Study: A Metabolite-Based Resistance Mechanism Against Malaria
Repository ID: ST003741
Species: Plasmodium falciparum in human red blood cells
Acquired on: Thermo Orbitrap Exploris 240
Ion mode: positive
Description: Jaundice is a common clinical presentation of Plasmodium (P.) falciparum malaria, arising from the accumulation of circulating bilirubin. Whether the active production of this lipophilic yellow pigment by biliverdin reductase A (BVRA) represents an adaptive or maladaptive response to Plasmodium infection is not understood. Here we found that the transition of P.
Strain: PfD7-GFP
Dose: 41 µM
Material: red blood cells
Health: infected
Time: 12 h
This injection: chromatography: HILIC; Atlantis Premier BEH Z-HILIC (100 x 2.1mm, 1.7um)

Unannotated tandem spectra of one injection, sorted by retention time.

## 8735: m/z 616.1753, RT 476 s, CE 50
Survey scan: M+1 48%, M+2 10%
[192.8863, 81]; [216.2055, 98]; [303.8631, 80]; [482.1272, 113]; [483.1282, 201]; [497.1417, 570]; [498.1497, 884]; [557.1637, 816]; [616.1758, 1000]

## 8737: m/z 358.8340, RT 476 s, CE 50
[56.6474, 859]; [59.4984, 917]; [59.5419, 833]; [84.0320, 932]; [89.2719, 816]; [112.3125, 1000]

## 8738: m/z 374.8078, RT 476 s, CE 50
[68.0617, 878]; [78.8511, 896]; [84.4145, 833]; [89.3275, 857]; [121.7031, 1000]; [165.3797, 875]; [166.5261, 809]; [169.0175, 838]; [255.4779, 958]; [347.1405, 906]

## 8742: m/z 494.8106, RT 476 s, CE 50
[100.1052, 1000]; [168.1396, 879]; [203.0322, 857]; [326.1578, 921]; [466.3839, 941]

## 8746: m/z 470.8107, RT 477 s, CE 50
[51.4659, 729]; [63.3943, 800]; [70.1410, 712]; [80.4992, 715]; [80.6202, 785]; [87.9239, 724]; [95.1928, 1000]; [101.7479, 773]; [137.4604, 733]; [221.4653, 882]; [258.3625, 875]

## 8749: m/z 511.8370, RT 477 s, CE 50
[63.5326, 830]; [212.3532, 1000]

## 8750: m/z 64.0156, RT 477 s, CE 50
[54.8511, 1000]; [58.0195, 994]

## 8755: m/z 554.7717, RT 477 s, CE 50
[74.2480, 795]; [90.2778, 879]; [94.6178, 1000]; [410.0680, 929]; [429.9651, 994]; [462.9851, 904]

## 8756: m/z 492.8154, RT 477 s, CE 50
[74.0620, 788]; [90.0517, 655]; [392.2629, 1000]; [408.0570, 723]

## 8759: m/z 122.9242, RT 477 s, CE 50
[76.0939, 1000]; [80.0493, 442]; [96.0442, 283]

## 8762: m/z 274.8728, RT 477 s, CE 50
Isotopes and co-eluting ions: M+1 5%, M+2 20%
[57.6053, 413]; [61.7831, 398]; [94.1366, 374]; [122.9247, 1000]; [228.7857, 383]

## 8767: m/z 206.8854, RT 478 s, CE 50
[89.2314, 821]; [105.7178, 1000]; [134.7389, 948]

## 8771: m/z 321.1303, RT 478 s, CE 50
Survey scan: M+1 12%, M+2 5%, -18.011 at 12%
[58.3227, 1000]; [72.0929, 691]; [118.4660, 774]; [188.6826, 700]

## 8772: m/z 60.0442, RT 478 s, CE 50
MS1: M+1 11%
[42.0337, 18]; [43.0178, 365]; [60.0443, 1000]

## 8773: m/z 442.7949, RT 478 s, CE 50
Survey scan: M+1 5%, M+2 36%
[52.4537, 979]; [55.1064, 837]; [88.6837, 922]; [94.5504, 1000]; [148.5248, 967]

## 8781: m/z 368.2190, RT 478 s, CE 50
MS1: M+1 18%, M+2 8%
[50.8939, 1000]; [67.8580, 974]; [91.2271, 920]; [141.2476, 852]; [259.3866, 904]; [270.7528, 975]

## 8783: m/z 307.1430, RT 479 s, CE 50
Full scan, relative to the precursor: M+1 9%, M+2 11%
[185.0367, 318]; [187.0534, 488]; [259.1218, 452]; [261.1382, 1000]

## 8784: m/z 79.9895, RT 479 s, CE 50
[40.2896, 997]; [44.1715, 872]; [47.9975, 930]; [50.3919, 962]; [58.2613, 864]; [60.6126, 1000]

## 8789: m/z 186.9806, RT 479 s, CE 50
[47.2218, 636]; [55.0039, 667]; [119.9750, 1000]

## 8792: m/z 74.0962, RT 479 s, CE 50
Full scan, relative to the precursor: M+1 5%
[46.0650, 106]; [74.0963, 1000]

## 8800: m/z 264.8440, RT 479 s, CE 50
[67.0848, 615]; [112.8963, 1000]; [122.0712, 874]; [131.1613, 943]

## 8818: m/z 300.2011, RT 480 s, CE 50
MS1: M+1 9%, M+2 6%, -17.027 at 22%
[56.9186, 876]; [114.9640, 883]; [122.8613, 947]; [150.9710, 1000]

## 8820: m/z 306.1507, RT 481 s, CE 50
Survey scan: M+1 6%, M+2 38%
[259.6480, 587]; [260.1466, 1000]; [303.6669, 596]

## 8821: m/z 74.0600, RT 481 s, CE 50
[46.0650, 1000]; [74.0598, 50]

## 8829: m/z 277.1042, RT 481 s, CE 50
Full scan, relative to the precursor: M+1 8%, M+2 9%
[94.8671, 1000]; [186.8578, 889]; [274.7594, 852]; [277.1008, 905]

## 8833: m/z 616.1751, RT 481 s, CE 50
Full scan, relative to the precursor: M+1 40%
[70.0932, 76]; [483.1299, 109]; [497.1446, 443]; [498.1507, 779]; [557.1630, 772]; [616.1747, 1000]

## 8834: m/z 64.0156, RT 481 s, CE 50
[40.2739, 969]; [55.7139, 1000]; [59.6805, 967]

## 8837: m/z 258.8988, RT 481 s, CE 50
[58.0242, 552]; [64.0636, 521]; [167.0707, 633]; [173.0320, 533]; [183.0441, 875]; [185.0334, 683]; [185.0581, 1000]

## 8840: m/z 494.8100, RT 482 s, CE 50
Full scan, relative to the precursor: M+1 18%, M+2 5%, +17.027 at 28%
[73.9768, 855]; [100.0389, 844]; [109.1196, 1000]; [317.1519, 867]

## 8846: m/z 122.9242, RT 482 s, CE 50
[59.0676, 219]; [76.0939, 1000]; [80.0495, 476]

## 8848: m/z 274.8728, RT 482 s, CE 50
[56.9700, 987]; [63.1092, 881]; [121.2261, 990]; [121.2374, 1000]; [122.9248, 959]

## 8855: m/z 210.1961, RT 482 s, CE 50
[49.7208, 687]; [60.6943, 731]; [60.9715, 739]; [105.6064, 635]; [128.1836, 713]; [139.1231, 1000]

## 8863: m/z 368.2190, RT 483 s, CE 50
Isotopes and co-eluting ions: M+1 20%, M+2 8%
[55.9134, 911]; [85.4014, 996]; [137.9860, 1000]; [146.1183, 764]; [222.3480, 868]

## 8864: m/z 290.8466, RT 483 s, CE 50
[87.7531, 768]; [112.5566, 731]; [115.1375, 753]; [238.4830, 1000]; [243.0701, 714]

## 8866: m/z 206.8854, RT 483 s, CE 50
[48.8607, 987]; [84.2734, 1000]; [91.7134, 833]; [98.3748, 896]

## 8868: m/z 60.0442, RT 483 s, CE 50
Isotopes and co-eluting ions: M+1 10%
[42.0337, 33]; [43.0177, 352]; [60.0443, 1000]

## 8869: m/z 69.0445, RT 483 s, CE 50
[42.9419, 110]; [46.9971, 88]; [69.0446, 1000]

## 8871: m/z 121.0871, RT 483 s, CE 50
[52.7876, 130]; [54.2826, 128]; [59.1412, 132]; [72.2304, 140]; [74.0784, 1000]; [121.0875, 407]

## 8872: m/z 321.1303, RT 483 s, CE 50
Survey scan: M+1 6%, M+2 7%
[55.5128, 851]; [59.7487, 818]; [102.2784, 1000]

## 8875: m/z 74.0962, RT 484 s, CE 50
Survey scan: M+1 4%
[46.0650, 111]; [74.0963, 1000]

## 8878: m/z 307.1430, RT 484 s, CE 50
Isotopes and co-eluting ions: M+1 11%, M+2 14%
[61.9678, 146]; [94.1080, 152]; [113.0919, 135]; [145.0073, 245]; [185.0378, 311]; [187.0540, 520]; [259.1224, 263]; [261.1389, 1000]; [262.3198, 159]; [271.2422, 199]

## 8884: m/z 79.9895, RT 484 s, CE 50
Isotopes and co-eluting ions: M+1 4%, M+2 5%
[55.3174, 951]; [55.5501, 860]; [63.8109, 1000]

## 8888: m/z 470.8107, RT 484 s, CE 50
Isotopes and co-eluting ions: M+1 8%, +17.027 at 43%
[50.2035, 956]; [60.4279, 828]; [74.5214, 1000]; [319.5107, 852]

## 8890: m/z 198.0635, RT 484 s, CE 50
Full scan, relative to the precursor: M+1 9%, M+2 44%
[45.8290, 803]; [46.2406, 892]; [70.2749, 832]; [100.5143, 817]; [157.5726, 1000]

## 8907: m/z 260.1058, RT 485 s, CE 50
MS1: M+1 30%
[54.2960, 279]; [62.8831, 285]; [67.3780, 284]; [76.7773, 288]; [79.2060, 295]; [95.0453, 382]; [103.5156, 277]; [114.8072, 306]; [191.6823, 377]; [201.0929, 1000]

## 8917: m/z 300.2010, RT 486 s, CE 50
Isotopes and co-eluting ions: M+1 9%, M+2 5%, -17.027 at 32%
[54.8087, 741]; [56.7889, 708]; [63.1434, 894]; [74.7577, 865]; [89.0593, 1000]; [94.9574, 793]

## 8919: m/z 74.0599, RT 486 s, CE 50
[46.0650, 1000]; [74.0601, 53]

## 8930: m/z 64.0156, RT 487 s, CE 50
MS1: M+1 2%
[41.6855, 875]; [43.0918, 1000]; [52.1797, 852]; [61.9709, 997]

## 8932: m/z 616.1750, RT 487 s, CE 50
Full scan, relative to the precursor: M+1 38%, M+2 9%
[137.0859, 92]; [233.1459, 85]; [343.8226, 88]; [483.1258, 194]; [497.1409, 426]; [498.1489, 826]; [532.6251, 77]; [557.1605, 720]; [616.1761, 1000]

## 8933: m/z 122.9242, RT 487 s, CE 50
[45.0158, 258]; [52.0493, 304]; [76.0941, 1000]; [80.0427, 226]; [80.0497, 644]; [86.9880, 274]

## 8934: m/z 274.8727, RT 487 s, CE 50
[69.9916, 1000]; [94.4741, 930]; [142.4083, 922]; [180.3024, 930]; [203.7223, 987]; [206.1302, 856]; [212.9969, 823]

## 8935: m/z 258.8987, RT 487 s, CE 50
[92.9291, 556]; [173.0330, 625]; [183.0425, 577]; [185.0581, 1000]

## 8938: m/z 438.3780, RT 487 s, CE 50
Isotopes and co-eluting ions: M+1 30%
[89.0592, 1000]; [104.3179, 792]; [129.9825, 819]; [283.3875, 750]; [334.7112, 872]; [341.5444, 739]

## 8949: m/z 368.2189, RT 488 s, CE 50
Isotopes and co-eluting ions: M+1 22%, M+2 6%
[52.9283, 831]; [250.6150, 953]; [346.9343, 1000]

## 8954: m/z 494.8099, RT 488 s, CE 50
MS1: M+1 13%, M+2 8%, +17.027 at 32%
[85.8980, 962]; [161.8234, 902]; [174.1493, 1000]; [181.9533, 936]; [436.2550, 901]

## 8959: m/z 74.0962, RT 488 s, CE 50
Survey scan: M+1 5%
[46.0650, 102]; [74.0963, 1000]

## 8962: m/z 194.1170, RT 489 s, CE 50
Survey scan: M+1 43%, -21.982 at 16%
[58.0650, 359]; [83.9928, 50]; [107.0488, 292]; [135.0439, 1000]; [194.1175, 478]

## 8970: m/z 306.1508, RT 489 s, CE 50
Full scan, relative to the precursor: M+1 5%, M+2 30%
[57.1503, 581]; [91.0539, 653]; [211.2848, 583]; [260.1470, 1000]

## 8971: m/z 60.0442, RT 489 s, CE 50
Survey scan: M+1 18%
[42.0337, 32]; [43.0178, 373]; [60.0443, 1000]

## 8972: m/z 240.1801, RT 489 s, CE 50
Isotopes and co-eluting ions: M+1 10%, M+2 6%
[62.0663, 962]; [95.0311, 1000]; [191.1077, 994]; [236.2529, 977]

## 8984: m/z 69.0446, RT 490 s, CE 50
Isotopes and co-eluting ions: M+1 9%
[46.1133, 90]; [56.4642, 84]; [60.9409, 84]; [63.0044, 98]; [64.3152, 88]; [69.0447, 1000]

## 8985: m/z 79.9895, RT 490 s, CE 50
[77.6687, 1000]

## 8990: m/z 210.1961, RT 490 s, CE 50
[55.5317, 913]; [62.1686, 907]; [70.7805, 896]; [75.3760, 1000]; [123.9006, 923]; [124.8810, 722]; [189.9559, 943]

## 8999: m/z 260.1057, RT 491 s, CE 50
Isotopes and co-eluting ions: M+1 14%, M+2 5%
[67.0811, 270]; [91.8897, 249]; [142.0199, 516]; [201.0944, 1000]

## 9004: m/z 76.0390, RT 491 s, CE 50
[73.5254, 1000]

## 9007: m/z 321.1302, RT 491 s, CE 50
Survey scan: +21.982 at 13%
[62.0934, 862]; [76.0460, 902]; [109.1362, 835]; [110.0223, 889]; [112.0459, 832]; [131.8510, 826]; [136.9951, 868]; [151.8671, 812]; [177.8273, 914]; [202.7911, 831]; [211.0530, 1000]; [228.0893, 820]; [286.1277, 934]; [318.9549, 857]

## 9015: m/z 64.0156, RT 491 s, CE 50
[60.8922, 1000]; [62.4406, 949]

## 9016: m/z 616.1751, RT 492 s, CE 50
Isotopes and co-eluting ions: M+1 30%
[483.1250, 201]; [497.1397, 563]; [498.1492, 974]; [557.1642, 942]; [597.3561, 107]; [616.1733, 1000]

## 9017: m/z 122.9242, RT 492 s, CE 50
[59.0675, 309]; [76.0942, 1000]; [80.0496, 579]; [87.9229, 196]

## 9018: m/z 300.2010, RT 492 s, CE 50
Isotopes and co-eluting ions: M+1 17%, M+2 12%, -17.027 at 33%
[52.5088, 826]; [75.5053, 810]; [101.6932, 1000]; [104.5848, 768]; [106.3721, 915]; [132.3189, 856]; [219.6203, 830]; [222.1551, 903]

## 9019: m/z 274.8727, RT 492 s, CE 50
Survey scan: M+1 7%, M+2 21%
[63.5118, 596]; [122.9248, 1000]; [248.5231, 674]

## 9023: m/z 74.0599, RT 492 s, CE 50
[46.0650, 1000]

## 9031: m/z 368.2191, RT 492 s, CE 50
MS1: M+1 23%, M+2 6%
[110.0713, 1000]; [116.9380, 509]; [124.9302, 569]; [187.8303, 581]; [202.8159, 577]

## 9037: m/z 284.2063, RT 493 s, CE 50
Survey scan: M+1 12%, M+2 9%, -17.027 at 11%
[60.0353, 992]; [72.0066, 1000]; [82.6878, 846]; [128.0421, 964]; [140.4384, 941]; [181.4240, 895]

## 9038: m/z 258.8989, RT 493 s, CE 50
[77.8741, 475]; [183.0423, 1000]; [185.0590, 595]; [226.2493, 469]; [257.1267, 673]

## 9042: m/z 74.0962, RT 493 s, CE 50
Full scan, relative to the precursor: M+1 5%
[46.0651, 107]; [74.0964, 1000]

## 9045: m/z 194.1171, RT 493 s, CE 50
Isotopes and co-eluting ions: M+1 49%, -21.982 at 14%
[58.0651, 296]; [89.9667, 41]; [107.0491, 209]; [135.0439, 1000]; [194.1170, 496]

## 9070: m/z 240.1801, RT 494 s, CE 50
[80.4774, 912]; [96.8000, 798]; [123.9986, 980]; [159.8545, 927]; [184.9286, 1000]; [231.6617, 912]

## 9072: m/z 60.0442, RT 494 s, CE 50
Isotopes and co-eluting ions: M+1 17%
[42.0337, 17]; [43.0178, 404]; [60.0443, 1000]

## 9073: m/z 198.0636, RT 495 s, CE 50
[46.0368, 858]; [47.5976, 972]; [55.3864, 966]; [83.9871, 1000]

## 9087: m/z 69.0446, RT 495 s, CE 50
[41.1578, 95]; [43.2058, 94]; [51.4858, 89]; [63.8192, 102]; [69.0446, 1000]

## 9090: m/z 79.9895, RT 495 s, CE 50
[53.1848, 1000]; [74.6588, 876]

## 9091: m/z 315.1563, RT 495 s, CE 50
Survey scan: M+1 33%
[53.4822, 1000]; [69.1991, 973]; [143.2384, 976]; [180.5875, 976]

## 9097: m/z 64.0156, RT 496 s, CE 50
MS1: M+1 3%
[42.4607, 709]; [43.6404, 709]; [44.8776, 724]; [46.0263, 709]; [46.3330, 716]; [46.7735, 798]; [47.0071, 694]; [48.9402, 771]; [50.1956, 821]; [51.0892, 833]; [56.4960, 852]; [57.5295, 1000]; [59.8268, 775]; [60.1508, 791]

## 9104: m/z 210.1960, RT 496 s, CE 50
[69.8318, 738]; [78.8847, 772]; [127.3858, 804]; [139.1226, 1000]; [157.0937, 780]

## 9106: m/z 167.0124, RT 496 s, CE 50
[40.7017, 471]; [51.7991, 490]; [61.5360, 549]; [62.3423, 452]; [66.3351, 500]; [71.5081, 453]; [71.6270, 463]; [73.8099, 492]; [77.7146, 440]; [84.9597, 1000]; [113.3454, 505]; [119.2160, 470]

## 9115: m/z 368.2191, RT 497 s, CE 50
[51.7772, 1000]; [67.5736, 969]; [303.8638, 990]

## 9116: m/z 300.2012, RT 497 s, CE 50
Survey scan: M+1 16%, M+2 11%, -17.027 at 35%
[50.9469, 905]; [63.3265, 748]; [92.3514, 869]; [101.3163, 848]; [133.7068, 900]; [158.2616, 1000]

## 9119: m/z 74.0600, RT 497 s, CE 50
[46.0650, 1000]; [74.0600, 51]

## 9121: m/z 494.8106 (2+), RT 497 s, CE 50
[140.4092, 933]; [256.4289, 854]; [257.5909, 813]; [836.3995, 1000]

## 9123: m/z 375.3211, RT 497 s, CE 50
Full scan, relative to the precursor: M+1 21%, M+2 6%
[59.1649, 869]; [59.3098, 940]; [66.0953, 863]; [66.3516, 1000]; [72.0689, 982]
